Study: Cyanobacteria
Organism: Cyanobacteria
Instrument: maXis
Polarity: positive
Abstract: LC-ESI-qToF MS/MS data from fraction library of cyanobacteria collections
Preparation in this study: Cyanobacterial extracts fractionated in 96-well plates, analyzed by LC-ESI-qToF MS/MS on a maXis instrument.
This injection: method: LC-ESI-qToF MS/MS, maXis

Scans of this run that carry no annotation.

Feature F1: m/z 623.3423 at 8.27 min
data = [
    (476.219, 25),
    (477.226, 38),
    (485.233, 27),
    (503.241, 43),
    (504.244, 29),
    (515.240, 27),
    (521.249, 36),
    (531.237, 77),
    (532.240, 29),
    (549.247, 42),
    (550.254, 82),
    (551.263, 100),
    (552.267, 32),
    (559.231, 86),
    (560.232, 25),
    (577.242, 23),
    (605.274, 35),
    (606.272, 28)
]

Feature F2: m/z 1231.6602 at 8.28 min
data = [
    (224.150, 6),
    (226.958, 9),
    (227.953, 6),
    (335.217, 7),
    (427.144, 6),
    (456.159, 7),
    (532.931, 6),
    (605.268, 8),
    (609.270, 82),
    (610.270, 37),
    (623.284, 100),
    (624.287, 33),
    (625.292, 8),
    (631.251, 17),
    (647.120, 7),
    (934.113, 7),
    (1185.116, 7),
    (1229.004, 8)
]

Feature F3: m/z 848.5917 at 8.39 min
data = [
    (265.964, 53),
    (335.913, 56),
    (452.218, 68),
    (529.362, 47),
    (552.277, 53),
    (553.269, 50),
    (580.310, 49),
    (608.265, 54),
    (631.381, 49),
    (732.433, 60),
    (736.416, 50),
    (749.441, 63),
    (750.446, 69),
    (779.493, 100),
    (801.463, 50),
    (804.534, 70),
    (818.405, 47),
    (846.531, 61)
]

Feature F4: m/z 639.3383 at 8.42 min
data = [
    (285.240, 39),
    (451.209, 85),
    (452.218, 56),
    (465.228, 37),
    (466.240, 63),
    (491.234, 37),
    (493.215, 44),
    (493.260, 50),
    (494.263, 72),
    (503.234, 53),
    (521.253, 70),
    (523.237, 61),
    (537.245, 58),
    (538.253, 100),
    (539.258, 68),
    (548.234, 38),
    (565.238, 70),
    (637.258, 74)
]

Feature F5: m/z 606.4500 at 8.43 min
data = [
    (128.064, 47),
    (142.934, 49),
    (275.160, 45),
    (355.224, 44),
    (477.275, 50),
    (493.284, 50),
    (505.267, 43),
    (527.062, 48),
    (531.226, 100),
    (547.211, 81),
    (549.246, 60),
    (550.267, 55),
    (559.233, 68),
    (577.244, 50),
    (591.259, 43),
    (592.272, 64),
    (604.277, 65),
    (604.456, 65)
]

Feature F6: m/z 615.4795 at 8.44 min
data = [
    (505.222, 45),
    (506.231, 51),
    (506.737, 70),
    (507.239, 48),
    (508.227, 52),
    (514.234, 48),
    (534.250, 56),
    (535.245, 57),
    (536.243, 93),
    (542.747, 100),
    (543.750, 78),
    (544.767, 52),
    (550.265, 46),
    (551.786, 42),
    (563.229, 71),
    (567.252, 81),
    (572.754, 54),
    (613.341, 44)
]

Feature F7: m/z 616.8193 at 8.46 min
data = [
    (507.238, 58),
    (527.234, 45),
    (534.741, 48),
    (538.253, 45),
    (542.750, 72),
    (543.249, 84),
    (550.279, 43),
    (551.266, 37),
    (557.729, 35),
    (564.232, 55),
    (567.261, 51),
    (572.242, 33),
    (572.759, 74),
    (573.258, 100),
    (586.740, 33),
    (609.265, 32),
    (613.348, 42),
    (615.046, 39)
]

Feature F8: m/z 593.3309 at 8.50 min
data = [
    (433.243, 13),
    (434.254, 11),
    (459.213, 19),
    (460.228, 17),
    (461.226, 32),
    (462.235, 20),
    (487.252, 19),
    (492.248, 32),
    (493.259, 11),
    (494.233, 13),
    (505.224, 50),
    (506.260, 11),
    (507.258, 11),
    (515.241, 14),
    (533.252, 100),
    (534.253, 61),
    (565.287, 15),
    (591.258, 44)
]

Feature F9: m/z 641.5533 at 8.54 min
data = [
    (422.251, 11),
    (465.223, 12),
    (493.212, 13),
    (493.257, 15),
    (520.236, 12),
    (521.257, 26),
    (537.241, 18),
    (538.257, 38),
    (539.263, 12),
    (565.246, 10),
    (566.248, 13),
    (595.449, 12),
    (596.453, 14),
    (597.454, 11),
    (606.208, 10),
    (639.277, 100),
    (639.403, 10),
    (639.477, 93)
]

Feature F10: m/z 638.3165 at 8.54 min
data = [
    (142.976, 28),
    (252.874, 22),
    (465.242, 24),
    (492.217, 25),
    (493.262, 24),
    (521.251, 27),
    (538.254, 100),
    (539.257, 23),
    (547.233, 26),
    (561.230, 58),
    (562.228, 28),
    (565.245, 38),
    (566.251, 44),
    (595.286, 29),
    (595.455, 43),
    (600.245, 37),
    (601.405, 35),
    (621.275, 27)
]

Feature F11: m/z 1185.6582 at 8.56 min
data = [
    (593.275, 100),
    (594.278, 40),
    (595.281, 11)
]

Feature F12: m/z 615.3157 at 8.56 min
data = [
    (423.406, 6),
    (449.427, 4),
    (468.444, 4),
    (510.204, 6),
    (539.239, 100),
    (540.243, 22),
    (541.241, 11),
    (583.234, 4),
    (613.401, 4)
]
